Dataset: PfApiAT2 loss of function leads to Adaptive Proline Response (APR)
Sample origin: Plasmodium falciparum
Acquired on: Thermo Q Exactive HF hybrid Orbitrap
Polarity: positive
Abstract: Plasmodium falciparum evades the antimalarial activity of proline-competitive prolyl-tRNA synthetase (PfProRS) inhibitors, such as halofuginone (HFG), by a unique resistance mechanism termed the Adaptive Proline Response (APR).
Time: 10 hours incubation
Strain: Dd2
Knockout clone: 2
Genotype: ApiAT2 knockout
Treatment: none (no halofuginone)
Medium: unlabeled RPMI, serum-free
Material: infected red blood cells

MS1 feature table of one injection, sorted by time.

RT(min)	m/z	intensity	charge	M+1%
11.61	184.066	4.3e5	-	-
11.61	146.159	4.8e5	-	-
11.62	252.163	1.8e6	2	28
11.62	72.081	1.8e6	-	-
11.62	112.112	1.3e6	-	-
11.62	118.086	1.3e6	-	-
11.62	75.100	1.2e6	-	-
11.62	102.128	2.2e6	-	-
11.62	83.060	3.2e5	-	-
11.64	75.100	1.2e6	-	-
11.65	75.100	1.0e6	-	-
11.67	180.131	7.2e5	2	16
11.68	186.213	6.3e5	-	-
11.68	229.154	3.3e5	1	24
11.69	187.219	3.2e5	-	-
11.70	186.214	5.4e5	-	-
11.70	75.100	1.1e6	-	-
11.71	187.218	2.7e5	-	-
11.71	489.114	5.9e5	1	22
11.73	112.112	1.3e6	-	-
11.74	102.128	2.0e6	-	-
11.74	75.100	1.2e6	-	-
11.74	83.060	3.1e5	-	-
11.75	72.081	1.5e6	-	-
11.75	146.160	3.9e5	-	-
11.75	118.086	1.3e6	-	-
11.75	187.219	3.0e5	-	-
11.77	102.128	2.2e6	-	-
11.79	124.087	4.9e5	1	10
11.80	112.112	1.2e6	-	-
11.84	72.081	1.5e6	-	-
11.84	102.128	2.2e6	-	-
11.85	75.100	1.3e6	-	-
11.85	214.079	3.7e5	-	-
11.86	112.112	1.1e6	-	-
11.86	186.213	6.1e5	-	-
11.86	146.159	4.0e5	-	-
11.87	102.128	2.0e6	-	-
11.87	72.081	1.4e6	-	-
11.87	187.219	2.8e5	-	-
11.91	186.213	6.0e5	-	-
11.91	124.087	4.6e5	-	-
11.91	102.128	2.1e6	-	-
11.91	72.081	1.4e6	-	-
11.92	112.112	1.2e6	-	-
11.92	118.086	1.4e6	-	-
11.93	187.218	3.5e5	-	-
11.95	75.100	1.2e6	-	-
11.98	118.086	1.4e6	-	-
11.98	118.065	6.8e5	-	-
11.98	186.213	6.4e5	-	-
11.98	146.159	4.2e5	-	-
12.01	344.065	3.4e5	-	-
12.03	473.119	1.3e6	-	-
12.03	187.219	2.8e5	-	-
12.04	72.081	1.3e6	-	-
12.04	124.087	4.1e5	-	-
12.04	112.112	1.1e6	-	-
12.05	118.086	1.4e6	-	-
12.05	118.065	6.9e5	-	-
12.05	112.051	3.2e5	-	-
12.08	72.081	1.4e6	-	-
12.09	146.159	3.5e5	-	-
12.09	186.214	5.8e5	-	-
12.10	112.112	1.1e6	-	-
12.11	102.128	1.9e6	-	-
12.11	72.081	1.4e6	-	-
12.11	124.087	4.5e5	-	-
12.12	102.128	1.8e6	-	-
12.12	203.219	2.6e5	-	-
12.13	131.162	6.2e5	-	-
12.13	107.070	3.8e5	-	-
12.14	187.218	2.9e5	-	-
12.14	72.081	1.4e6	-	-
12.16	102.128	2.0e6	-	-
12.16	124.087	4.2e5	1	9
12.16	186.213	5.9e5	-	-
12.16	146.159	3.5e5	-	-
12.16	112.112	1.1e6	-	-
12.18	118.086	1.3e6	-	-
12.18	187.219	3.2e5	-	-
12.19	141.000	2.2e6	-	-
12.20	75.100	1.1e6	-	-
12.22	72.081	1.3e6	-	-
12.23	75.100	1.3e6	-	-
12.26	124.087	4.1e5	-	-
12.27	146.159	3.6e5	-	-
12.28	118.086	1.2e6	-	-
12.29	186.213	5.9e5	-	-
12.29	112.112	1.0e6	-	-
12.30	102.128	2.1e6	-	-
12.31	187.218	2.6e5	-	-
12.31	124.087	3.7e5	-	-
12.32	72.081	1.4e6	-	-
12.32	186.213	5.8e5	-	-
12.32	131.118	2.9e5	-	-
12.36	112.112	9.7e5	-	-
12.37	72.081	1.3e6	-	-
12.37	75.100	1.1e6	-	-
12.38	102.128	1.9e6	-	-
12.38	118.065	7.2e5	-	-
12.39	146.159	3.8e5	-	-
12.39	214.079	3.9e5	-	-
12.41	118.086	1.2e6	-	-
12.41	124.087	4.7e5	-	-
12.43	75.100	1.2e6	-	-
12.43	72.081	1.4e6	-	-
12.44	186.213	6.2e5	-	-
12.46	118.086	1.2e6	-	-
12.48	100.112	3.1e5	-	-
12.48	102.128	1.8e6	-	-
12.48	72.081	1.2e6	-	-
12.48	187.218	2.7e5	-	-
12.49	146.160	2.9e5	-	-
12.49	186.214	5.6e5	-	-
12.49	146.159	3.3e5	-	-
12.50	112.112	9.5e5	-	-
12.52	186.213	5.8e5	-	-
12.52	214.079	3.7e5	-	-
12.53	72.081	1.2e6	-	-
12.54	118.086	1.2e6	-	-
12.54	187.218	2.8e5	-	-
12.55	102.128	2.0e6	-	-
12.57	83.060	3.6e5	-	-
12.57	72.081	1.3e6	-	-
12.58	102.128	1.9e6	-	-
12.59	186.213	6.1e5	-	-
12.59	146.159	3.4e5	-	-
12.60	75.100	1.2e6	-	-
12.60	187.218	2.9e5	-	-
12.61	118.086	1.2e6	-	-
12.62	112.112	9.7e5	-	-
12.64	102.128	2.0e6	-	-
12.64	75.100	1.2e6	-	-
12.66	216.096	2.6e5	-	-
12.67	102.128	1.8e6	-	-
12.67	72.081	1.3e6	-	-
12.68	112.112	1.1e6	-	-
12.70	187.218	2.6e5	-	-
12.70	186.213	6.0e5	-	-
12.70	72.081	1.2e6	-	-
12.70	124.087	4.3e5	-	-
12.71	187.219	2.7e5	-	-
12.75	102.128	1.8e6	-	-
12.75	72.081	1.1e6	-	-
12.78	118.086	1.2e6	-	-
12.80	129.139	3.9e6	-	-
12.81	112.112	9.1e5	-	-
12.81	187.218	2.6e5	-	-
12.82	124.087	3.5e5	-	-
12.82	72.081	1.1e6	-	-
12.85	102.128	1.9e6	-	-
12.85	187.219	2.6e5	-	-
12.86	118.086	1.1e6	-	-
12.87	124.087	3.7e5	-	-
12.88	102.128	1.7e6	-	-
12.89	125.986	1.1e6	-	-
12.89	112.112	9.3e5	-	-
12.90	102.128	1.8e6	-	-
12.91	186.213	5.9e5	-	-
12.91	129.139	3.7e6	-	-
12.91	187.218	2.8e5	-	-
12.92	214.100	3.7e5	-	-
12.93	72.081	1.2e6	-	-
12.95	187.218	3.0e5	-	-
12.98	118.086	1.2e6	-	-
12.98	112.112	8.3e5	-	-
12.99	146.160	3.0e5	-	-
13.01	187.218	2.7e5	1	20
13.02	186.213	5.7e5	-	-
13.04	102.128	1.8e6	-	-
13.04	72.081	1.1e6	-	-
13.06	129.139	3.9e6	-	-
13.08	112.112	7.8e5	-	-
13.09	187.218	2.7e5	-	-
13.10	129.139	3.8e6	-	-
13.10	75.100	1.2e6	-	-
13.10	186.214	5.0e5	-	-
13.10	124.087	3.6e5	-	-
13.10	125.986	1.1e6	-	-
13.11	72.081	1.1e6	-	-
13.11	214.099	4.1e5	-	-
13.11	146.160	3.0e5	-	-
13.13	72.081	1.1e6	-	-
13.14	75.100	1.2e6	-	-
13.14	118.065	6.9e5	-	-
13.15	129.139	3.7e6	-	-
13.15	102.128	1.7e6	-	-
13.15	118.086	1.2e6	-	-
13.16	186.213	6.1e5	-	-
13.17	102.128	1.8e6	-	-
13.17	187.219	3.1e5	-	-
13.18	124.087	3.7e5	-	-
13.19	129.139	3.6e6	-	-
13.21	186.214	6.4e5	-	-
13.22	72.081	1.1e6	-	-
13.24	75.100	1.1e6	-	-
13.24	146.159	2.9e5	-	-
13.25	129.139	3.5e6	-	-
13.25	102.128	1.9e6	-	-
13.25	75.100	1.1e6	-	-
13.25	187.218	3.2e5	-	-
13.26	72.081	1.1e6	-	-
13.26	141.958	7.4e5	-	-
13.27	129.139	3.5e6	-	-
13.27	118.086	1.2e6	-	-
13.27	112.112	7.2e5	-	-
13.27	186.213	6.3e5	-	-
13.28	214.079	4.0e5	-	-
13.31	118.086	1.1e6	-	-
13.32	75.100	1.2e6	-	-
13.34	279.686	2.9e6	2	30
13.34	102.128	1.9e6	-	-
13.34	118.086	1.4e6	-	-
13.34	125.986	1.2e6	-	-
13.34	112.112	9.6e5	-	-
13.34	118.065	7.9e5	-	-
13.34	187.219	3.4e5	1	18
13.35	146.154	3.1e5	-	-
13.38	112.112	7.5e5	-	-
13.38	72.081	9.6e5	-	-
13.38	214.079	3.8e5	-	-
13.40	118.086	1.2e6	-	-
13.40	216.085	2.5e6	-	-
13.41	118.086	1.1e6	-	-
13.42	83.060	3.4e5	-	-
13.42	124.087	2.9e5	-	-
13.44	129.139	3.3e6	-	-
13.46	112.112	6.6e5	-	-
13.46	186.213	6.2e5	-	-
13.48	129.139	3.2e6	-	-
13.48	118.086	1.1e6	-	-
13.48	187.218	3.1e5	-	-
13.51	129.139	3.5e6	-	-
13.51	102.128	1.8e6	-	-
13.51	112.112	8.7e5	-	-
13.51	100.112	3.2e5	-	-
13.53	187.218	2.9e5	-	-
13.53	129.139	3.5e6	-	-
13.54	75.100	1.2e6	-	-
13.56	118.086	1.2e6	-	-
13.56	186.213	7.4e5	-	-
13.56	214.079	4.1e5	-	-
13.56	146.159	2.8e5	-	-
13.59	187.218	3.3e5	-	-
13.60	129.139	3.2e6	-	-
13.60	102.128	1.9e6	-	-
13.62	102.128	1.8e6	-	-
13.63	72.081	9.7e5	-	-
13.64	129.139	2.9e6	-	-
13.66	187.218	2.9e5	-	-
13.67	102.128	1.7e6	-	-
13.67	72.081	1.0e6	-	-
13.69	102.128	1.7e6	-	-
13.71	118.086	1.1e6	-	-
13.72	129.139	3.0e6	-	-
13.72	187.219	3.1e5	-	-
13.73	118.086	1.2e6	-	-
13.73	112.112	6.9e5	-	-
13.75	102.128	1.9e6	-	-
13.75	131.162	7.5e5	-	-
13.75	186.213	6.3e5	-	-
13.76	118.086	1.1e6	-	-
13.76	72.081	9.4e5	-	-
13.76	214.079	3.8e5	-	-
13.79	187.218	2.9e5	-	-
13.79	118.086	1.1e6	-	-
13.80	75.100	1.1e6	-	-
13.80	186.214	7.1e5	-	-
13.81	187.218	2.8e5	-	-
13.81	72.081	9.7e5	-	-
13.82	118.086	1.1e6	-	-
13.83	187.218	3.0e5	-	-
13.83	102.128	1.9e6	-	-
13.83	118.065	7.4e5	-	-
13.85	129.139	3.0e6	-	-
13.85	118.086	1.1e6	-	-
13.86	72.081	1.0e6	-	-
13.88	102.128	1.9e6	-	-
13.89	129.139	3.0e6	-	-
13.89	187.218	3.2e5	-	-
13.91	118.086	1.0e6	-	-
13.93	129.139	2.8e6	-	-
13.94	186.213	7.0e5	-	-
13.94	112.112	6.7e5	-	-
13.97	129.139	2.9e6	1	9
13.97	75.100	1.1e6	-	-
13.97	118.086	1.1e6	-	-
14.00	72.081	8.7e5	-	-
14.00	187.218	3.3e5	-	-
14.00	129.139	2.9e6	-	-
14.02	187.218	2.6e5	-	-
14.02	129.139	2.6e6	-	-
14.02	118.086	1.0e6	-	-
14.02	102.128	1.7e6	-	-
14.02	124.087	3.4e5	-	-
14.03	112.112	6.1e5	-	-
14.04	118.086	1.0e6	-	-
14.05	102.128	1.8e6	-	-
14.05	186.213	5.8e5	-	-
14.06	100.112	2.9e5	-	-
14.06	187.219	3.4e5	-	-
14.07	129.139	2.7e6	-	-
14.08	118.065	6.9e5	-	-
14.10	118.086	9.8e5	-	-
14.10	797.105	2.9e5	-	-
14.11	72.081	8.1e5	-	-
14.11	187.218	3.0e5	-	-
14.12	102.128	1.7e6	-	-
14.12	186.214	5.4e5	-	-
14.13	798.209	3.0e5	-	-
14.13	186.213	6.7e5	-	-
14.13	124.087	2.9e5	-	-
14.14	187.219	3.0e5	-	-
14.15	187.219	2.8e5	-	-
14.16	797.159	3.7e5	-	-
14.16	758.347	2.9e5	-	-
14.17	757.300	3.2e5	-	-
14.18	102.128	1.6e6	-	-
14.19	757.150	3.7e5	-	-
14.19	721.287	3.1e5	-	-
14.19	757.400	2.7e5	-	-
14.20	797.105	3.9e5	-	-
14.21	129.139	2.5e6	-	-
14.21	125.986	1.5e6	-	-
14.21	141.958	1.1e6	1	4
14.21	186.213	6.8e5	-	-
14.21	124.087	3.3e5	-	-
14.21	721.239	3.1e5	-	-
14.21	187.218	2.9e5	-	-
14.21	757.249	4.7e5	-	-
14.22	796.999	3.7e5	-	-
14.22	187.219	2.7e5	-	-
14.24	757.450	3.4e5	-	-
14.24	797.106	4.4e5	-	-
14.24	757.299	3.9e5	-	-
14.24	757.199	2.7e5	-	-
14.26	129.139	2.0e6	-	-
14.27	797.053	4.7e5	-	-
14.27	796.946	4.1e5	-	-
14.28	721.285	2.7e5	-	-
14.29	186.213	5.5e5	-	-
14.29	129.139	2.0e6	-	-
14.30	757.348	4.1e5	-	-
14.30	187.218	2.8e5	-	-
14.32	102.128	1.8e6	-	-
14.32	72.081	8.7e5	-	-
14.32	186.214	6.1e5	-	-
14.32	187.219	3.2e5	-	-
14.33	129.139	2.1e6	-	-
14.33	757.399	2.6e5	-	-
14.33	757.151	3.1e5	-	-
14.33	797.210	2.9e5	-	-
14.34	214.079	3.8e5	-	-
14.37	757.398	2.8e5	1	33
14.38	129.139	2.3e6	-	-
14.38	141.958	1.0e6	-	-
14.39	102.128	1.7e6	-	-
14.40	124.087	3.4e5	-	-
14.41	118.086	1.1e6	-	-
14.41	721.430	3.3e5	-	-
14.41	129.139	2.4e6	-	-
14.42	186.213	6.5e5	-	-
14.42	187.218	3.3e5	-	-
14.45	757.299	3.2e5	-	-
14.46	129.139	2.4e6	-	-
14.48	112.112	5.6e5	-	-
14.48	129.139	2.5e6	-	-
14.48	118.086	1.0e6	-	-
14.48	102.128	1.7e6	-	-
14.48	187.219	2.9e5	-	-
14.51	102.128	1.7e6	-	-
14.52	214.079	3.9e5	-	-
14.52	757.150	2.8e5	-	-
14.53	102.128	1.7e6	-	-
14.55	187.218	2.6e5	-	-
14.56	118.086	9.9e5	-	-
14.56	72.081	6.8e5	-	-
14.57	112.112	5.2e5	-	-
14.57	129.139	2.4e6	-	-
14.57	102.128	1.7e6	-	-
14.58	118.065	7.0e5	-	-
14.60	102.128	1.7e6	-	-
14.60	129.139	2.4e6	-	-
14.61	186.213	7.0e5	-	-
14.63	129.139	2.3e6	-	-
14.63	118.086	1.0e6	-	-
14.64	102.128	1.7e6	-	-
14.64	187.218	3.1e5	-	-
14.65	75.100	9.4e5	-	-
14.68	72.081	8.1e5	-	-
14.68	102.128	1.8e6	-	-
14.71	202.216	3.1e6	-	-
14.71	129.139	2.9e6	-	-
14.71	118.086	1.2e6	-	-
14.71	186.213	7.9e5	-	-
14.71	112.112	6.4e5	-	-
14.71	124.087	3.8e5	-	-
14.74	118.086	1.0e6	-	-
14.75	118.065	6.7e5	-	-
